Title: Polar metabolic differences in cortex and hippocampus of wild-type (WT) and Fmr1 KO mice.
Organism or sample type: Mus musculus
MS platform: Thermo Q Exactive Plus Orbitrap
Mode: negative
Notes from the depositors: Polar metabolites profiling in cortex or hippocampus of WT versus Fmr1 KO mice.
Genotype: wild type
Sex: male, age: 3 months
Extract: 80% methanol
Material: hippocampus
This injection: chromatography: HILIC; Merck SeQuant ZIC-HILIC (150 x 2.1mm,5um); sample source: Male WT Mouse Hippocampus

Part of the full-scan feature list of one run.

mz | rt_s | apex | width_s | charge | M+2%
115.075 | 573 | 3.4e5 | 48 | - | -
96.968 | 575 | 3.9e7 | 9 | - | -
78.958 | 575 | 2.4e7 | 9 | - | -
237.988 | 576 | 1.3e6 | 13 | 1 | 2
76.969 | 576 | 6.6e5 | 9 | - | -
326.989 | 576 | 6.4e5 | 16 | 1 | -
98.972 | 576 | 3.6e5 | 9 | - | -
78.958 | 578 | 3.1e7 | 4 | - | -
322.045 | 578 | 5.8e5 | 21 | 1 | -
134.016 | 578 | 5.2e5 | 7 | - | -
115.002 | 579 | 1.9e6 | 7 | - | -
292.924 | 581 | 1.6e6 | 20 | - | -
96.968 | 582 | 5.0e7 | 12 | - | -
78.958 | 582 | 3.4e7 | 7 | - | -
194.946 | 582 | 2.0e7 | 19 | - | -
176.935 | 582 | 2.0e7 | 17 | 1 | 1
89.023 | 582 | 4.2e6 | 9 | - | -
158.924 | 582 | 2.2e6 | 14 | - | -
216.928 | 583 | 4.5e5 | 33 | - | -
98.972 | 583 | 4.3e5 | 13 | - | -
314.906 | 583 | 3.9e5 | 26 | - | -
316.869 | 583 | 3.7e5 | 14 | - | -
414.846 | 584 | 5.1e6 | 14 | 1 | 2
512.823 | 584 | 1.6e6 | 16 | 1 | -
196.950 | 585 | 3.7e5 | 19 | - | -
76.969 | 586 | 6.8e5 | 9 | - | -
71.012 | 586 | 3.5e5 | 9 | - | -
140.011 | 588 | 7.8e5 | 7 | - | -
221.060 | 588 | 5.0e5 | 17 | - | -
133.013 | 591 | 4.1e7 | 20 | - | -
135.017 | 591 | 4.5e5 | 12 | 1 | -
445.053 | 591 | 2.5e6 | 19 | - | -
96.968 | 592 | 2.7e7 | 10 | - | -
275.022 | 592 | 7.3e5 | 12 | 1 | -
115.002 | 594 | 5.7e6 | 20 | 1 | -
134.016 | 594 | 1.9e6 | 19 | - | -
266.968 | 594 | 3.6e5 | 16 | - | -
93.033 | 595 | 1.5e6 | 64 | 1 | -
238.977 | 595 | 4.9e5 | 13 | - | -
505.989 | 595 | 2.2e6 | 22 | - | -
